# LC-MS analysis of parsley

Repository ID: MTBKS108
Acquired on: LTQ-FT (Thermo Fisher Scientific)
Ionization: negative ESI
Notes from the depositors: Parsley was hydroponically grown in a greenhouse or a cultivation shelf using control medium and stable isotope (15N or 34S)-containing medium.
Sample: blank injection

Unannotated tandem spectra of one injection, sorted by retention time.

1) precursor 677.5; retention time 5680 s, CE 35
271.4 / 3530; 361.3 / 1470; 387.3 / 1185; 411.1 / 1005; 507.2 / 1162; 591.4 / 848; 605.3 / 903; 613.5 / 1016; 630.6 / 754; 633.9 / 4294; 643.6 / 3779; 661.1 / 10000; 662.3 / 3694; 671.9 / 1208

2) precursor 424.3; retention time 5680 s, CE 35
172.1 / 4141; 293.2 / 1924; 356.7 / 2363; 362.4 / 2399; 377.5 / 2136; 378.1 / 6226; 379.3 / 3457; 380.2 / 2661; 389.4 / 3140; 394.3 / 4316; 405.3 / 6919; 406.0 / 8550; 407.3 / 10000; 409.1 / 2103

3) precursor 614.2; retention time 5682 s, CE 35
239.3 / 1696; 360.0 / 1237; 523.8 / 1292; 529.7 / 2710; 549.5 / 3147; 570.2 / 1687; 575.8 / 2332; 577.2 / 1970; 578.5 / 6084; 581.2 / 2344; 595.4 / 10000; 596.6 / 9355; 597.4 / 2627; 614.1 / 1792

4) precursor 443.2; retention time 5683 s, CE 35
271.3 / 2371; 327.3 / 880; 337.3 / 707; 349.4 / 659; 353.1 / 870; 381.2 / 10000; 387.9 / 854; 388.6 / 1313; 389.5 / 1656; 398.4 / 738; 401.4 / 1267; 409.4 / 1158; 426.7 / 1874; 427.4 / 2020

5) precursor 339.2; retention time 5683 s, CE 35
169.9 / 502; 183.0 / 2280; 196.9 / 445; 271.3 / 2290; 277.2 / 432; 285.1 / 2075; 295.1 / 1282; 311.1 / 410; 321.2 / 10000; 322.0 / 408; 323.4 / 2458

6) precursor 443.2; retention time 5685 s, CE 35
277.1 / 1572; 293.2 / 1914; 313.2 / 1519; 335.4 / 1161; 353.4 / 5083; 355.3 / 3030; 370.9 / 2350; 387.4 / 10000; 389.2 / 3733; 399.3 / 1783; 407.3 / 2119; 424.6 / 1929; 425.5 / 3254; 442.9 / 1212

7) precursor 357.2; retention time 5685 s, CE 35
215.2 / 467; 229.1 / 415; 297.3 / 418; 299.2 / 565; 339.3 / 10000; 341.4 / 1349

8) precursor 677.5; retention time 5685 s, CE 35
255.4 / 859; 443.0 / 1155; 483.6 / 1635; 581.3 / 2534; 605.3 / 5957; 609.9 / 1340; 612.1 / 760; 613.2 / 5347; 618.8 / 952; 631.1 / 10000; 641.3 / 1641; 659.2 / 5332; 660.0 / 4407; 677.8 / 7778

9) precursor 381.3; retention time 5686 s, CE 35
225.5 / 2108; 263.4 / 1511; 313.2 / 1787; 319.2 / 1283; 321.4 / 1938; 323.0 / 1224; 335.3 / 2140; 336.8 / 2175; 337.9 / 749; 345.2 / 1790; 361.2 / 1962; 363.2 / 10000; 364.1 / 1696; 366.1 / 1124

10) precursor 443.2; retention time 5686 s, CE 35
271.3 / 1743; 277.3 / 935; 337.4 / 714; 349.1 / 743; 353.2 / 1154; 373.1 / 726; 381.2 / 10000; 387.3 / 679; 389.3 / 834; 401.0 / 731; 407.4 / 734; 409.3 / 654; 426.8 / 1643; 427.7 / 2812

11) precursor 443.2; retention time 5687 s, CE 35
293.2 / 1344; 295.3 / 911; 337.3 / 1503; 353.3 / 5381; 373.7 / 920; 375.0 / 935; 380.7 / 1199; 387.4 / 10000; 388.4 / 1691; 389.4 / 2117; 397.1 / 1425; 399.4 / 2634; 407.6 / 1550; 425.3 / 5063

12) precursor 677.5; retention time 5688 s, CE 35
377.0 / 1775; 443.2 / 1658; 529.4 / 1432; 545.0 / 1409; 616.2 / 3210; 631.3 / 2043; 634.0 / 6343; 640.3 / 2695; 645.7 / 1693; 659.1 / 10000; 660.0 / 4412; 660.8 / 1978; 668.9 / 3276; 677.7 / 8535

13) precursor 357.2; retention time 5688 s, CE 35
229.2 / 567; 243.2 / 413; 285.3 / 540; 323.3 / 554; 339.3 / 10000; 341.3 / 1516

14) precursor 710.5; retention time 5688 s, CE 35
279.3 / 10000; 280.3 / 2666; 387.4 / 400; 447.2 / 1812; 448.3 / 1103; 656.7 / 511; 665.7 / 402; 676.6 / 406; 692.0 / 1409; 692.6 / 1464; 710.7 / 609

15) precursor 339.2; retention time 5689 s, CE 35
183.1 / 2206; 184.1 / 751; 271.3 / 1886; 285.2 / 1818; 295.2 / 466; 321.3 / 10000; 323.3 / 1376

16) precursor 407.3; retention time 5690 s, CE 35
343.3 / 794; 389.4 / 10000

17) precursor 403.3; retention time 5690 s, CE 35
149.1 / 835; 266.9 / 507; 339.5 / 947; 357.3 / 606; 359.2 / 768; 367.7 / 695; 376.3 / 884; 385.3 / 10000; 385.9 / 859; 387.4 / 6167

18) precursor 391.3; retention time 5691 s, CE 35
327.4 / 1598; 337.3 / 514; 345.3 / 10000; 373.4 / 6709; 374.6 / 739; 375.4 / 649

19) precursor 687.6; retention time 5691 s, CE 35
571.9 / 523; 581.1 / 4541; 641.9 / 3875; 642.8 / 10000; 670.1 / 1418; 671.5 / 527; 672.2 / 817

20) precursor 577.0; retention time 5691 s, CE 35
300.2 / 717; 343.0 / 715; 493.1 / 6631; 509.5 / 756; 513.2 / 10000; 514.6 / 888; 520.5 / 2017; 521.4 / 1068; 522.6 / 1351; 532.7 / 2166; 540.1 / 847; 541.4 / 1395; 558.1 / 1583; 576.7 / 1736

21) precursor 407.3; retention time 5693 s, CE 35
343.4 / 758; 389.4 / 10000

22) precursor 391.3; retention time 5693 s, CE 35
327.4 / 1058; 337.4 / 485; 345.2 / 10000; 372.4 / 892; 373.4 / 4683; 374.4 / 733

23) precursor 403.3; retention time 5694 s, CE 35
149.1 / 1272; 153.1 / 1066; 158.9 / 746; 327.0 / 928; 339.3 / 2140; 341.6 / 825; 347.3 / 809; 356.7 / 1276; 357.4 / 1267; 359.2 / 1240; 384.7 / 1088; 385.5 / 6387; 387.4 / 10000; 393.5 / 1041

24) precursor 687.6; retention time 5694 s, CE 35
581.1 / 1866; 615.4 / 832; 623.3 / 598; 642.6 / 10000; 665.5 / 641; 670.6 / 801; 672.1 / 474

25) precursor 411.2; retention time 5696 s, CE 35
281.3 / 3057; 297.2 / 637; 339.3 / 10000; 349.3 / 620; 353.2 / 1979; 357.3 / 3047; 367.2 / 2903; 375.5 / 2047; 390.4 / 697; 391.4 / 1908; 392.4 / 4673; 393.4 / 4338; 395.2 / 1921; 411.0 / 953

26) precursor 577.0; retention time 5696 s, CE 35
269.0 / 577; 343.1 / 765; 393.0 / 1140; 444.5 / 1609; 493.1 / 10000; 513.2 / 8413; 520.6 / 3572; 522.6 / 536; 523.6 / 511; 531.0 / 642; 532.9 / 2386; 541.5 / 649; 558.8 / 1862; 559.7 / 1937

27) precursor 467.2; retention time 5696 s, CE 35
449.3 / 10000; 450.4 / 2883

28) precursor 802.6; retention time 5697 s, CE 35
564.6 / 462; 622.5 / 594; 739.5 / 1621; 742.6 / 10000; 756.2 / 1263; 784.4 / 3616; 800.3 / 1432; 802.6 / 663

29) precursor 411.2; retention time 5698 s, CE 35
193.2 / 538; 281.4 / 2389; 339.3 / 10000; 353.1 / 1621; 357.4 / 1482; 365.0 / 742; 367.4 / 2113; 374.6 / 642; 392.4 / 3391; 393.3 / 4011; 395.1 / 1541; 410.9 / 671

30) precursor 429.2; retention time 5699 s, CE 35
177.1 / 1157; 178.9 / 757; 263.4 / 1245; 325.2 / 1567; 339.4 / 6011; 341.4 / 7866; 343.3 / 1138; 357.4 / 3081; 370.7 / 828; 383.3 / 1827; 385.2 / 3237; 400.5 / 632; 411.1 / 10000; 412.6 / 707

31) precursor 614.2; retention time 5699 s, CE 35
314.9 / 1947; 430.3 / 1241; 457.3 / 3040; 549.3 / 1826; 568.1 / 10000; 570.4 / 1233; 571.5 / 1901; 577.7 / 3479; 579.2 / 1594; 595.6 / 4753; 596.6 / 5161; 605.3 / 3892; 606.0 / 2467; 614.0 / 4153

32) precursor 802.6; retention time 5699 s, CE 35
261.8 / 414; 458.2 / 656; 710.1 / 516; 742.6 / 10000; 748.4 / 554; 756.3 / 2164; 759.6 / 870

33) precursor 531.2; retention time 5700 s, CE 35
258.1 / 3176; 281.0 / 5786; 299.2 / 1864; 331.1 / 1755; 381.3 / 3022; 443.1 / 1760; 453.1 / 2476; 477.1 / 2781; 479.4 / 3027; 485.2 / 2170; 495.0 / 3477; 496.4 / 10000; 513.5 / 9272; 514.5 / 2629

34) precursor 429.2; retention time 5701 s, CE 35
263.4 / 3057; 325.4 / 2908; 339.4 / 7285; 340.3 / 800; 341.3 / 4744; 343.3 / 2050; 355.3 / 772; 357.3 / 1240; 369.3 / 1436; 383.5 / 1158; 385.8 / 2295; 391.3 / 964; 401.2 / 772; 411.3 / 10000

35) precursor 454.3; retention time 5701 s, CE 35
407.6 / 1943; 408.4 / 10000; 436.2 / 471

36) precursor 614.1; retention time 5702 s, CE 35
256.6 / 1199; 359.0 / 1454; 414.2 / 1691; 474.3 / 1090; 497.3 / 1458; 550.1 / 1418; 557.0 / 1366; 570.1 / 2822; 573.0 / 1198; 576.4 / 1282; 592.0 / 1472; 596.2 / 10000; 597.1 / 6255; 604.5 / 3357

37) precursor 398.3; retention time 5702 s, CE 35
126.1 / 738; 197.8 / 474; 251.2 / 423; 291.2 / 582; 326.3 / 908; 336.3 / 432; 341.3 / 418; 352.2 / 1671; 354.3 / 5493; 355.3 / 847; 362.1 / 1451; 362.7 / 402; 379.9 / 10000; 381.0 / 6099

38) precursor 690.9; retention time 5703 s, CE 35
544.2 / 1671; 598.9 / 1746; 612.3 / 2212; 623.9 / 2311; 644.7 / 10000; 647.7 / 1472; 649.5 / 3103; 654.4 / 5376; 658.6 / 1510; 659.6 / 2013; 662.7 / 2693; 670.8 / 1471; 673.1 / 2488; 690.8 / 8135

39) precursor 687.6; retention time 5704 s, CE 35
641.7 / 10000; 668.7 / 588; 669.7 / 482; 671.3 / 442

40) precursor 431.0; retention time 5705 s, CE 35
169.0 / 1394; 231.1 / 1432; 281.0 / 1626; 322.2 / 988; 339.3 / 1836; 341.5 / 1733; 351.1 / 728; 375.1 / 1591; 384.3 / 2065; 387.3 / 1191; 388.0 / 1221; 412.9 / 10000; 415.1 / 1021; 427.5 / 939

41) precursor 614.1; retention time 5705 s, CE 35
263.9 / 2556; 359.1 / 2327; 377.3 / 2771; 427.4 / 2617; 549.7 / 2056; 561.4 / 2837; 567.2 / 3223; 568.0 / 2017; 571.3 / 2793; 595.7 / 10000; 596.7 / 5669; 598.3 / 2462; 605.9 / 5942; 613.8 / 3345

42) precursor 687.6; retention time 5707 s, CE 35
641.7 / 10000; 671.4 / 482; 672.5 / 533

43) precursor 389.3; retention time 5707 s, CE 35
371.3 / 10000; 372.3 / 1151; 373.4 / 1082

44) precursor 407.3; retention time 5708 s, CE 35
344.3 / 595; 389.3 / 4131; 390.4 / 10000

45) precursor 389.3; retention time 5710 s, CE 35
371.3 / 10000; 372.3 / 1394; 373.4 / 1131

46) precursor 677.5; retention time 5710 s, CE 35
349.1 / 990; 392.4 / 1885; 426.4 / 584; 521.2 / 1230; 536.0 / 750; 563.1 / 1033; 611.5 / 795; 632.3 / 3860; 634.9 / 2686; 645.8 / 1282; 650.4 / 1210; 660.2 / 10000; 661.3 / 8271; 669.3 / 770

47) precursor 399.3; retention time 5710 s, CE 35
325.2 / 414; 337.1 / 440; 343.4 / 1315; 345.2 / 826; 352.8 / 710; 363.0 / 594; 364.0 / 2561; 381.2 / 3904; 381.9 / 10000

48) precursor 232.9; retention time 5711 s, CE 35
214.9 / 10000

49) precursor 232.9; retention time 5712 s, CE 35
215.0 / 10000

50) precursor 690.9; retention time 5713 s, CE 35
314.9 / 2595; 337.3 / 2810; 483.5 / 3242; 520.5 / 1678; 596.2 / 1416; 618.5 / 3088; 629.6 / 2181; 643.7 / 4685; 644.7 / 9697; 645.9 / 2278; 655.5 / 1875; 673.3 / 3528; 674.7 / 8853; 690.7 / 10000

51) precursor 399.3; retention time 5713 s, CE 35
313.5 / 485; 325.3 / 1210; 337.4 / 945; 341.2 / 407; 343.3 / 2054; 344.7 / 747; 353.2 / 800; 355.2 / 1820; 364.0 / 2228; 381.2 / 6582; 382.0 / 10000

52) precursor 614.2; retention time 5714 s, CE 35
251.2 / 1478; 498.5 / 1947; 546.1 / 1481; 547.3 / 1813; 548.7 / 1422; 568.3 / 6279; 569.5 / 1196; 570.2 / 3274; 576.6 / 2042; 578.3 / 1249; 586.2 / 2090; 594.0 / 1570; 596.2 / 10000; 596.8 / 5908

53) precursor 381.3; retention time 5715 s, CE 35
231.3 / 1229; 249.2 / 933; 287.5 / 831; 297.2 / 761; 307.4 / 1927; 319.3 / 2168; 321.1 / 1233; 335.3 / 1174; 337.0 / 2076; 337.8 / 3132; 341.2 / 1373; 351.2 / 897; 363.2 / 10000; 364.0 / 984

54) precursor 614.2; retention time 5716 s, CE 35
315.2 / 1214; 356.2 / 1354; 425.4 / 1218; 455.3 / 1652; 493.7 / 2247; 532.9 / 1443; 534.0 / 1921; 568.2 / 2440; 569.3 / 1558; 570.4 / 1410; 578.8 / 3259; 586.3 / 1495; 595.4 / 10000; 599.8 / 1320

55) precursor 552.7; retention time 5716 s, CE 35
204.0 / 1788; 221.8 / 5396; 300.5 / 2253; 456.3 / 1826; 479.4 / 1923; 500.3 / 1492; 506.7 / 2249; 507.4 / 3560; 508.3 / 4800; 509.8 / 2404; 516.2 / 1340; 518.6 / 1760; 524.1 / 2097; 535.2 / 10000

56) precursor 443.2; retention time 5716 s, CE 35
271.3 / 2294; 323.2 / 497; 331.6 / 495; 337.5 / 585; 348.9 / 710; 353.3 / 698; 355.3 / 867; 381.1 / 10000; 388.4 / 1503; 389.5 / 731; 391.3 / 475; 401.7 / 1349; 426.8 / 1313; 427.6 / 2123

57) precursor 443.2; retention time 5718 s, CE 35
293.1 / 1268; 335.3 / 3677; 337.3 / 1119; 353.4 / 7285; 371.1 / 1152; 375.2 / 1420; 381.5 / 1525; 387.3 / 10000; 388.6 / 1263; 389.5 / 1841; 399.5 / 1639; 407.4 / 2145; 415.5 / 2169; 425.2 / 7358

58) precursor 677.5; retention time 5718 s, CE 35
273.0 / 3721; 319.7 / 3596; 522.8 / 1959; 531.5 / 2468; 593.0 / 2024; 605.1 / 4114; 613.4 / 2502; 626.4 / 1930; 631.2 / 10000; 656.9 / 3967; 659.0 / 6260; 660.4 / 5132; 669.4 / 2798; 677.7 / 7114

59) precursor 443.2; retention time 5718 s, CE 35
271.3 / 3040; 277.1 / 925; 353.5 / 1636; 355.4 / 581; 370.9 / 869; 381.0 / 10000; 388.3 / 1526; 389.2 / 1339; 399.1 / 580; 401.1 / 727; 409.4 / 658; 415.4 / 535; 426.8 / 1378; 427.7 / 846

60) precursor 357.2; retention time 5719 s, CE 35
171.1 / 533; 201.2 / 454; 215.2 / 496; 243.1 / 654; 257.2 / 547; 259.2 / 433; 299.3 / 1393; 311.2 / 490; 315.5 / 447; 321.3 / 468; 323.4 / 706; 339.3 / 10000; 341.3 / 1724

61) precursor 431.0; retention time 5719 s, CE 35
169.0 / 2010; 231.1 / 1263; 281.2 / 1489; 323.3 / 1212; 326.5 / 1059; 339.5 / 1792; 340.5 / 2080; 343.4 / 2061; 358.2 / 993; 386.5 / 2089; 412.5 / 10000; 413.3 / 2913; 414.3 / 2585; 415.4 / 1230

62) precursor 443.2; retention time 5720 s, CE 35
277.1 / 989; 292.9 / 1178; 324.1 / 1371; 335.5 / 1549; 353.3 / 1556; 371.5 / 1429; 383.7 / 994; 387.4 / 10000; 389.4 / 1321; 396.9 / 953; 405.4 / 865; 407.4 / 992; 424.7 / 1166; 425.4 / 3821

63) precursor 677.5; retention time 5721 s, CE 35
410.8 / 2517; 413.1 / 3350; 562.5 / 2010; 605.1 / 2520; 608.8 / 3127; 609.5 / 2469; 610.6 / 1740; 615.4 / 2834; 620.8 / 2832; 630.8 / 5234; 658.7 / 4136; 659.7 / 10000; 660.5 / 5508; 677.7 / 4414

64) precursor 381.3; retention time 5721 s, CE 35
110.9 / 2224; 197.2 / 1885; 287.3 / 1792; 297.6 / 3030; 319.6 / 1627; 333.3 / 2524; 335.3 / 3889; 336.8 / 4817; 337.7 / 4600; 338.3 / 2094; 340.8 / 3159; 345.3 / 2542; 363.3 / 10000; 364.1 / 2097

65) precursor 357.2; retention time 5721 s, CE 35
229.1 / 426; 243.2 / 459; 271.3 / 406; 297.3 / 502; 313.1 / 455; 323.4 / 671; 339.3 / 10000; 341.2 / 1479

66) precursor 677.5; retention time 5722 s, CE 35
481.2 / 2234; 490.3 / 2460; 557.1 / 2365; 610.4 / 3770; 613.2 / 2026; 615.4 / 2510; 620.6 / 4875; 632.6 / 2534; 636.8 / 3391; 642.2 / 4082; 659.7 / 2874; 660.5 / 7520; 661.3 / 10000; 669.1 / 6250

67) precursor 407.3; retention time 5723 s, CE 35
343.3 / 1013; 389.4 / 10000

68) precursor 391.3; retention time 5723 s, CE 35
327.4 / 2529; 337.3 / 1282; 345.2 / 10000; 373.2 / 7832; 374.3 / 739; 375.3 / 560

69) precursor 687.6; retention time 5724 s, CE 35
571.5 / 472; 581.0 / 1514; 642.1 / 1959; 642.8 / 10000; 652.5 / 450; 670.2 / 1411; 671.1 / 877; 672.5 / 543; 673.2 / 617; 676.7 / 606

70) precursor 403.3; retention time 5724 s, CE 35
148.8 / 934; 231.1 / 890; 289.1 / 1406; 329.7 / 1138; 339.3 / 3782; 357.1 / 3052; 359.2 / 1748; 360.0 / 872; 362.2 / 1309; 363.1 / 925; 371.0 / 1265; 384.6 / 4343; 385.3 / 6475; 387.4 / 10000

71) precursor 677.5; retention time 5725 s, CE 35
271.3 / 5610; 330.1 / 2041; 411.2 / 4529; 547.8 / 2441; 586.1 / 2749; 607.0 / 1697; 611.1 / 2307; 633.4 / 7407; 635.8 / 5586; 643.3 / 3464; 661.2 / 10000; 662.3 / 6172; 669.1 / 2803; 672.0 / 2208

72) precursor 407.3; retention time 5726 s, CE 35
329.4 / 404; 343.4 / 975; 389.4 / 10000

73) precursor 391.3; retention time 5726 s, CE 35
327.4 / 1254; 337.3 / 510; 344.7 / 554; 345.3 / 10000; 373.3 / 6025; 374.3 / 817

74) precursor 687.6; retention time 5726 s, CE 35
581.2 / 994; 642.7 / 10000; 671.3 / 602; 672.3 / 758; 673.4 / 520

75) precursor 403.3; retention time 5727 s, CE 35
273.0 / 801; 289.4 / 989; 339.3 / 1964; 341.5 / 740; 345.2 / 497; 356.8 / 1190; 357.6 / 668; 359.7 / 1375; 367.3 / 776; 369.3 / 578; 371.5 / 684; 385.2 / 10000; 386.1 / 2076; 387.4 / 6792

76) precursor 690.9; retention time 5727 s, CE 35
439.5 / 2651; 619.5 / 1725; 620.3 / 2177; 635.7 / 2205; 637.3 / 2024; 644.5 / 10000; 645.2 / 2959; 647.0 / 1521; 654.6 / 4441; 655.6 / 2018; 673.1 / 2426; 678.9 / 5508; 682.1 / 7456; 690.9 / 4050

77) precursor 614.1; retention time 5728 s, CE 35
319.3 / 3223; 348.0 / 2244; 360.9 / 1838; 516.1 / 3638; 545.7 / 3030; 552.5 / 2101; 568.3 / 5874; 570.3 / 1743; 577.7 / 1763; 583.5 / 1752; 595.4 / 8311; 596.5 / 10000; 604.4 / 4016; 613.9 / 6543

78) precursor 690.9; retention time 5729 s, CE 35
424.8 / 592; 486.4 / 718; 580.7 / 532; 634.8 / 974; 644.7 / 10000; 646.9 / 1426; 648.5 / 645; 653.1 / 1202; 654.2 / 995; 655.0 / 901; 663.6 / 850; 674.0 / 580; 674.8 / 970; 691.0 / 2512

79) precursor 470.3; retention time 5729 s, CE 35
398.4 / 481; 416.2 / 687; 424.2 / 495; 426.2 / 10000; 434.5 / 1340; 435.3 / 646; 451.3 / 5122; 452.4 / 2964; 453.3 / 933; 455.4 / 624

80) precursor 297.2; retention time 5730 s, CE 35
183.2 / 1208; 225.2 / 867; 235.4 / 472; 253.3 / 10000; 261.4 / 565; 262.0 / 3887; 279.3 / 7383

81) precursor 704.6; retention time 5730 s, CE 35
339.7 / 3342; 449.3 / 3577; 510.5 / 2372; 581.2 / 1821; 640.6 / 2549; 650.5 / 3442; 658.4 / 6089; 669.4 / 2101; 676.8 / 2393; 685.9 / 6992; 686.9 / 8037; 687.6 / 4478; 688.5 / 3792; 704.8 / 10000

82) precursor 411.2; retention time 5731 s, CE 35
281.3 / 1339; 339.4 / 10000; 341.5 / 924; 352.8 / 1061; 353.9 / 812; 357.3 / 2314; 365.5 / 632; 367.2 / 3860; 390.4 / 2207; 391.7 / 752; 392.4 / 2983; 393.4 / 3430; 394.7 / 692; 411.0 / 1639

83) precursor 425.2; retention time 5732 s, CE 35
277.3 / 1167; 335.2 / 1072; 353.4 / 4048; 355.3 / 690; 361.2 / 746; 363.4 / 1025; 367.4 / 975; 369.1 / 1145; 370.9 / 580; 379.2 / 4348; 381.2 / 3062; 389.3 / 820; 407.1 / 10000; 407.9 / 1985

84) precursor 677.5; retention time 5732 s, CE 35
271.3 / 8589; 462.1 / 5688; 467.2 / 2145; 504.4 / 1924; 605.2 / 4600; 607.9 / 2795; 615.8 / 2405; 625.2 / 6333; 633.3 / 5024; 642.9 / 3928; 661.2 / 10000; 662.2 / 6729; 663.2 / 2477; 664.4 / 1948

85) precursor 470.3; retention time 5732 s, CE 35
408.3 / 488; 424.0 / 660; 426.3 / 10000; 433.4 / 530; 434.0 / 763; 434.7 / 742; 451.3 / 7461; 452.4 / 2498; 470.2 / 443

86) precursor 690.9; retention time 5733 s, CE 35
299.1 / 985; 382.6 / 685; 392.1 / 667; 410.2 / 953; 445.3 / 970; 555.0 / 1555; 589.4 / 932; 644.8 / 10000; 646.6 / 1074; 647.6 / 1094; 654.6 / 2120; 672.2 / 2418; 673.3 / 4963; 690.8 / 5190

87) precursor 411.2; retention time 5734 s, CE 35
281.2 / 1259; 339.4 / 10000; 352.9 / 547; 357.4 / 2274; 365.3 / 831; 367.2 / 1259; 375.1 / 1098; 390.8 / 878; 391.5 / 603; 392.5 / 2119; 393.3 / 2603; 395.1 / 1166; 411.0 / 718

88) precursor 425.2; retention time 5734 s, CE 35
277.2 / 1327; 295.3 / 969; 314.5 / 1198; 345.4 / 1035; 353.3 / 2610; 363.5 / 1786; 371.2 / 2191; 379.3 / 5586; 381.3 / 1552; 383.5 / 1110; 389.2 / 1188; 406.8 / 2761; 407.4 / 10000; 425.0 / 1186

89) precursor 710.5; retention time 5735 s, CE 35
279.3 / 10000; 280.4 / 3955; 387.3 / 1205; 388.6 / 1052; 447.3 / 2211; 641.8 / 496; 663.7 / 452; 692.3 / 820; 692.9 / 400; 694.4 / 543

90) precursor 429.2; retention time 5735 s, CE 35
158.8 / 922; 303.2 / 1010; 325.2 / 1157; 339.2 / 4324; 341.4 / 9609; 343.1 / 2935; 351.3 / 928; 353.7 / 1046; 366.9 / 989; 372.9 / 1165; 385.4 / 1271; 393.2 / 912; 411.3 / 10000; 413.0 / 1378

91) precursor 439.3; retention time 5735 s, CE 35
195.0 / 1931; 261.4 / 1111; 283.0 / 1150; 312.9 / 1278; 334.4 / 4023; 349.1 / 2003; 367.3 / 1754; 377.6 / 3525; 385.0 / 1250; 393.1 / 5361; 394.1 / 2888; 395.5 / 2094; 404.2 / 1893; 421.3 / 10000
